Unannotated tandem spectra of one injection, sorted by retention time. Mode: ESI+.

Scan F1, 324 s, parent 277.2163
strong (>30%): 135.1167 121.1012 107.0857 95.0858 93.0702 81.0703 79.0547 67.0548
medium (5-30%): 277.2160 149.1324 147.1165 133.1012 119.0855 109.1013 105.0702 91.0546 69.0704 55.0549

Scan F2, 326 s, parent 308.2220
strong (>30%): 192.1382
medium (5-30%): 290.2112 193.1416 164.1069 99.0808 80.0499 71.0861
weak (<5%): 262.2167 210.1484 163.0751 125.0962 107.0858 97.1016 81.0704 79.0547 67.0548

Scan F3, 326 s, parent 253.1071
strong (>30%): 223.0601 222.0882 221.0809 210.0885 207.0651 206.0571 195.0651 194.0929 193.0857 179.0701 178.0625 133.0648 109.1014 95.0859 81.0704 71.0861 67.0548 57.0706

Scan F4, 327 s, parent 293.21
strong (>30%): 293.2111 247.2051 163.1116 151.1116 149.0961 107.0858 95.0860 95.0495 93.0703 81.0704 67.0548 57.0706
medium (5-30%): 179.1426 121.1012 119.0857 109.1015 69.0705 55.0549

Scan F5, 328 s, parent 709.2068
strong (>30%): 709.2075 691.1960 495.1065 494.0997 465.0963 439.1180 420.0992
medium (5-30%): 676.1711 663.1968 661.1472 659.1708 648.1805 605.1593 467.1129 466.0993 438.1090 392.1047 215.1067

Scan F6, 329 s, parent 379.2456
strong (>30%): 379.2453 319.2235
medium (5-30%): 363.4368 320.2302 83.0108
weak (<5%): 147.1164

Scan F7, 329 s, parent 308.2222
strong (>30%): 193.1226 192.1382 164.1070 71.0861
medium (5-30%): 290.2110 262.2164 193.1415 138.1275 135.0807 125.0962 109.1010 107.0859 99.0808 97.1016 81.0706 80.0498 79.0548 67.0549

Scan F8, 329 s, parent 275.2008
strong (>30%): 275.2005 219.1743 147.1168 145.1013 133.1012 131.0855 119.0857 105.0702 95.0859 93.0702 91.0546 81.0704
medium (5-30%): 159.1167 107.0859 79.0548 69.0705 67.0548 57.0342

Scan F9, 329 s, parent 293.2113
strong (>30%): 219.1743 179.1431 165.1274 163.1117 149.0961 121.1013 109.1015 107.0858 95.0859 95.0495 93.0703 83.0860 81.0704 79.0547 69.0705 67.0549 57.0706 55.0549

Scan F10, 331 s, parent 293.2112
strong (>30%): 247.2055 149.0960 135.0806 111.0443 107.0859 95.0859 95.0495 93.0703 81.0703 79.0547 71.0861 71.0497 69.0705 67.0548 57.0705 55.0549
medium (5-30%): 193.1587 151.1117

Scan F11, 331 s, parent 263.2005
strong (>30%): 99.0808 71.0861
medium (5-30%): 263.2006 165.1274 151.1117 147.1168 135.1169 123.0806 121.1013 109.1014 107.0858 107.0494 95.0859 93.0702 91.0546 81.0704 79.0548 67.0549

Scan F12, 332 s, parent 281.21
strong (>30%): 99.0808 95.0859 81.0704 71.0861 67.0549
medium (5-30%): 151.1119 109.1015 107.0494 97.1016 96.0893 93.0702 91.0546 83.0861 82.0736 79.0547 69.0704 57.0705 55.0549

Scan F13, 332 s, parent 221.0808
strong (>30%): 221.0806 206.0571 193.0858 178.0622 133.0647
medium (5-30%): 207.0646 191.0338 190.0986 189.0544 188.0466 177.0546 174.0307 163.0387 162.0674 161.0595 160.0515 146.0360 105.0701

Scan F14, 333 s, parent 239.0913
strong (>30%): 207.0650 193.0496 179.0701
medium (5-30%): 224.1030 211.0960 208.0719 196.0729 192.0414 183.0648 181.0497 177.0545 164.0467 161.0230 151.0751 147.0438 133.0648 95.0860 81.0703

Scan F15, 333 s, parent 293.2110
strong (>30%): 151.1115 149.0958 133.1011 125.0960 109.1013 107.0857 95.0858 95.0494 93.0702 83.0859 81.0703 79.0546 71.0860 69.0704 67.0548 57.0705 55.0549 55.0185

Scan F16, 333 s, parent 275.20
strong (>30%): 275.2001 159.1166 149.0959 147.1167 145.1009 133.1010 131.0854 119.0856 109.1013 107.0856 105.0701 95.0858 93.0702 91.0545 81.0703 79.0546 67.0548 55.0549

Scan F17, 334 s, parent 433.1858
strong (>30%): 223.0963 192.0780 170.0573
medium (5-30%): 225.1115 224.1029 209.0806 207.0651 197.0806 195.1015 193.0827 183.0651 180.0779 179.0701 177.0544 167.0701 163.0389 151.0753 149.0596

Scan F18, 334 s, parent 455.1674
strong (>30%): 246.0859 231.0625
medium (5-30%): 232.0678
weak (<5%): 247.0889 217.0473

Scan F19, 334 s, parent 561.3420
strong (>30%): 147.1166 145.1008 135.1166 133.1010 127.1117 123.1167 121.1011 119.0855 109.1013 107.0856 95.0858 93.0702 81.0703 71.0496
medium (5-30%): 159.1167 153.1270 149.1322 105.0701

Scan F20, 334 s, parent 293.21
strong (>30%): 166.0945 165.0911 151.1119 149.0961 125.0961 121.1013 109.1014 107.0858 97.1016 95.0859 95.0495 93.0703 83.0860 81.0704 79.0548 69.0705 67.0548 55.0550

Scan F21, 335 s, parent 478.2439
strong (>30%): 223.0963 192.0782 170.0573
medium (5-30%): 263.1281 248.1041 232.1076 231.1014 227.0908 212.0681 211.0961 209.0808 207.0654 197.0810 196.0738 195.1008 193.0849 179.0705 177.0546

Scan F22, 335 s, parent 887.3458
strong (>30%): 246.0863 231.0628
medium (5-30%): 247.0904 232.0692
weak (<5%): 455.1682 63.9030

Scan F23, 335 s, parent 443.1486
strong (>30%): 443.1492
medium (5-30%): 428.1254 427.1177 410.1150 399.1230 382.1199
weak (<5%): 429.1295 413.1023 411.1189 400.1272 383.1229

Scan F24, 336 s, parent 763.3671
strong (>30%): 331.1879 246.0862 231.0627
medium (5-30%): 332.1924 232.0693 64.0841
weak (<5%): 247.0900 64.0806

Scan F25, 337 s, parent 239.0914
strong (>30%): 207.0653 196.0730 192.0417 183.0652 179.0703 151.0754
medium (5-30%): 224.1038 221.0809 211.0962 208.0714 193.0492 181.0495 177.0544 164.0468 147.0441 133.0647 123.0807 119.0494

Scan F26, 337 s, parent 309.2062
strong (>30%): 179.1067 165.0911 107.0860
medium (5-30%): 309.2050 291.1948 245.1902 193.1225 151.1118 135.0807 125.0962 109.1014 93.0705 85.1017 83.0860 81.0703 79.0546 71.0861 67.0548

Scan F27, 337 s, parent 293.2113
strong (>30%): 247.2056 179.1430 149.0961 95.0495 93.0703 81.0704 67.0549 57.0706
medium (5-30%): 293.2108 248.2090 151.1118 127.1118 121.1013 109.1015 107.0859 95.0859 79.0548 69.0705

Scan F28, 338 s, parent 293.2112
strong (>30%): 293.2110 247.2056 179.1430 151.1116 149.0961 95.0495 81.0704 57.0706
medium (5-30%): 275.2008 163.1118 127.1119 121.1014 109.1014 107.0858 95.0859 93.0703 79.0548 67.0549

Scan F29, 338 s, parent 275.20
strong (>30%): 275.2006 159.1168 149.0961 147.1168 145.1012 133.1012 131.0856 119.0857 105.0702 95.0860 93.0703 91.0547 81.0704 79.0547 67.0548 57.0706
medium (5-30%): 247.2053 107.0857

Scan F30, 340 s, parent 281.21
strong (>30%): 147.1166 133.1010 119.0856 109.1014 95.0858 93.0702 91.0546 83.0859 81.0703 69.0704 67.0548
medium (5-30%): 151.1116 107.0857 105.0701 96.0892 82.0736 79.0546 57.0706

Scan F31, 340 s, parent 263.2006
strong (>30%): 217.1949 161.1323 147.1167 133.1011 119.0855 105.0701 95.0858 93.0702 91.0546 81.0703 79.0547 69.0704 67.0548
medium (5-30%): 135.1168 121.1013 109.1013 107.0856 81.0339

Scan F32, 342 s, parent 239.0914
strong (>30%): 207.0651 196.0729 192.0416 183.0651 179.0701 151.0753
medium (5-30%): 221.0806 211.0963 208.0710 193.0490 181.0493 177.0546 164.0468 147.0439 133.0650 123.0807 119.0493 95.0858

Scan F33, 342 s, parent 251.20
strong (>30%): 141.1272 121.1013 107.0859 95.0859 93.0703 81.0704 71.0861 69.0705 67.0549 57.0706
medium (5-30%): 135.1168 123.1169 109.1013 95.0495 91.0584 83.0860 79.0547 55.0549

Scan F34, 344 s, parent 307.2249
strong (>30%): 307.2245 95.0859 81.0704 67.0548
medium (5-30%): 270.1847 244.2064 192.1380 123.0443 109.1016 107.0857 95.0494 93.0702 83.0862 79.0547 71.0861 69.0705 64.9268 57.0706

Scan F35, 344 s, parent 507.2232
strong (>30%): 227.0912 222.0886 212.0679
medium (5-30%): 397.1285 293.1383 279.1230 278.1144 253.1068 249.1120 241.1068 240.0993 228.0947 226.0835 223.0952 213.0730 207.0652 197.0444 167.0704

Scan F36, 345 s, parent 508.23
strong (>30%): 227.0912 222.0885 212.0678
medium (5-30%): 397.1280 293.1380 279.1223 255.1402 253.1069 249.1120 241.1064 240.0978 228.0946 226.0833 223.0935 213.0721 207.0652 197.0444 167.0703

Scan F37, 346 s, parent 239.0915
strong (>30%): 207.0651 196.0729 193.0495 192.0417 183.0651 179.0702 164.0467 151.0754
medium (5-30%): 224.1011 221.0808 211.0957 208.0716 181.0495 177.0546 175.0384 147.0441 123.0804 119.0493

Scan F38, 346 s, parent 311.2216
strong (>30%): 125.0598
medium (5-30%): 247.2055 181.0858 153.0545 143.0701 135.0802 111.0443 107.0858 98.0968 97.0652 95.0859 93.0702 83.0859 81.0704 71.0861 69.0704 67.0549 57.0706

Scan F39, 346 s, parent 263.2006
strong (>30%): 217.1950 161.1324 147.1168 133.1012 121.1013 119.0857 109.1014 107.0858 105.0701 95.0859 93.0703 91.0546 81.0704 79.0548 69.0705 67.0548
medium (5-30%): 263.2007 135.1169

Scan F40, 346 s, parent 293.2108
strong (>30%): 125.0598
medium (5-30%): 293.2108 247.2055 153.0546 143.0703 135.0804 111.0443 107.0858 97.0652 95.0859 95.0496 93.0703 81.0704 79.0547 71.0862 69.0705 67.0548 57.0706

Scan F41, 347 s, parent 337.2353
strong (>30%): 337.2351
medium (5-30%): 319.1936 191.0010 176.9853 109.1015 107.0858 97.1016 95.0859 93.0701 83.0859 81.0703 79.0547 69.0704 67.0549 55.0550
weak (<5%): 121.1013 57.0705 57.0341

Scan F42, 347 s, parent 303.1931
strong (>30%): 303.1928
medium (5-30%): 145.1014 135.1171 133.1007 131.0854 121.1011 109.1013 107.0860 105.0700 95.0859 93.0702 91.0546 81.0701 71.0859 69.0704 67.0545 57.0706

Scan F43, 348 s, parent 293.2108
strong (>30%): 125.0598
medium (5-30%): 293.2108 247.2054 153.0542 151.1115 149.0960 135.0806 111.0442 107.0858 97.0651 95.0858 95.0495 93.0702 81.0704 71.0861 69.0704 67.0548 57.0706

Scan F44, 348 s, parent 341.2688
strong (>30%): 97.1015 95.0859 83.0860 81.0704 69.0705 55.0549
medium (5-30%): 147.1168 133.1012 123.1170 121.1013 119.0856 111.1171 109.1014 107.0857 105.0702 93.0702 67.0548 57.0706

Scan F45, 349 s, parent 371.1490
strong (>30%): 153.0545
medium (5-30%): 231.1014 193.0858 173.0596 167.0702
weak (<5%): 216.0785 205.0857 203.1070 200.0830 199.0750 191.0699 187.0751 179.0704 177.0909 161.0593 154.0578 147.0441 133.0647

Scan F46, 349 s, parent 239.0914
strong (>30%): 207.0652 179.0702
medium (5-30%): 239.0903 211.0963 208.0717 196.0731 193.0495 192.0417 183.0650 180.0736 164.0468 151.0754 147.0441 136.0520 133.0647 123.0806 119.0494
weak (<5%): 91.0546

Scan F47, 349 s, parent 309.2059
strong (>30%): 245.1900 57.0706
medium (5-30%): 291.1952 246.1933 193.1234 165.0916 147.0802 119.0860 109.1012 97.1016 95.0860 93.0704 83.0862 81.0704 79.0548 71.0862 69.0705 67.0548

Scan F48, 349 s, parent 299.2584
strong (>30%): 133.1012 113.0963 109.1012 97.1016 95.0861 85.1017 83.0861 81.0705 69.0705 67.0548 57.0707 55.0548
medium (5-30%): 161.1321 135.1167 123.1169 121.1011 107.0859 71.0860

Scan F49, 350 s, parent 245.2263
strong (>30%): 245.2262 175.1480 163.1480 161.1324 149.1325 147.1168 135.1168 133.1012 121.1013 119.0857 109.1015 107.0858 105.0702 95.0859 93.0702 81.0704 67.0548
medium (5-30%): 91.0546

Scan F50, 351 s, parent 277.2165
strong (>30%): 135.1171 121.1016 107.0860 95.0861 93.0705 81.0705 79.0549 71.0863
medium (5-30%): 277.2165 179.1433 151.1122 149.1327 119.0859 105.0705 99.0809 91.0547 69.0706 67.0550

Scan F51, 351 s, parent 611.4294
strong (>30%): 335.2069 317.2092
medium (5-30%): 353.2174 336.2101 318.2133 191.0704
weak (<5%): 354.2210 153.0548

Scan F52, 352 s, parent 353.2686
strong (>30%): 169.1223 109.1014 95.0859 81.0704 67.0548 57.0706
medium (5-30%): 183.1380 155.1431 135.1169 127.1118 123.1169 121.1013 107.0858 93.0702 83.0859 79.0547 69.0705 57.0342

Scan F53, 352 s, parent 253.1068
strong (>30%): 223.0599 222.0879 221.0805 210.0884 207.0650 206.0571 195.0649 193.0857 179.0697 178.0622 133.0647 57.0706
medium (5-30%): 194.0929 191.0335 167.0700 163.0387 161.0594 81.0704

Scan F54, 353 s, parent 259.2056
strong (>30%): 259.2056 189.1274 173.1324 161.1325 147.1168 145.1011 143.0855 131.0855 117.0701 105.0702
medium (5-30%): 199.1483 185.1324 171.1166 157.1014 133.1012 129.0699 83.0859 55.0549

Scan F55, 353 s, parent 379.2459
strong (>30%): 379.2457 361.3213 319.2244
medium (5-30%): 362.3253 320.2274
weak (<5%): 337.2074 318.2117 189.0062 95.0859 93.0704 81.0703 71.0862 69.0704 67.0549 57.0705

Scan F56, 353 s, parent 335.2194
strong (>30%): 335.2193
medium (5-30%): 333.1520 317.2087 191.1079 107.0855 95.0861 89.0600 81.0704 67.0549
weak (<5%): 275.1656 235.1383 142.0078 140.9849 121.0645 93.0699 85.1016 55.0184

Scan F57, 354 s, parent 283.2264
strong (>30%): 169.1221 95.0858 81.0703 57.0706
medium (5-30%): 237.2210 169.1585 155.1428 127.1114 123.1167 121.1010 109.1013 97.1015 93.0704 83.0860 71.0860 69.0704 67.0548 57.0342

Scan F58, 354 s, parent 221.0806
strong (>30%): 221.0805 188.0466
medium (5-30%): 206.0572 193.0857 191.0334 189.0502 178.0621 177.0546 163.0387 133.0647 107.0857 105.0700 95.0858 93.0702 81.0703 79.0546
weak (<5%): 207.0640 119.0856

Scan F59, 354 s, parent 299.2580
strong (>30%): 141.1276 123.1170 109.1015 107.0859 97.1015 95.0859 83.0860 81.0704 71.0861 69.0705 67.0549 57.0706 55.0550
medium (5-30%): 147.1169 133.1012 121.1013 119.0856 93.0702

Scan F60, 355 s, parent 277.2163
strong (>30%): 135.1169 121.1014 107.0859 93.0703 81.0704 79.0548
medium (5-30%): 277.2161 161.1322 149.1325 147.1167 133.1013 119.0856 105.0702 95.0859 83.0860 69.0705 67.0549 55.0550

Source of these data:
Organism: Euphorbiaceae
Instrument: Q-Exactive Plus
Preparation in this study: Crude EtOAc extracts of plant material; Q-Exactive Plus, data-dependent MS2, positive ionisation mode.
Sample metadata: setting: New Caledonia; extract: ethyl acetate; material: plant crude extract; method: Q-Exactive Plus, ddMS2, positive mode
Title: New Caledonian Euphorbiaceae part1
MassIVE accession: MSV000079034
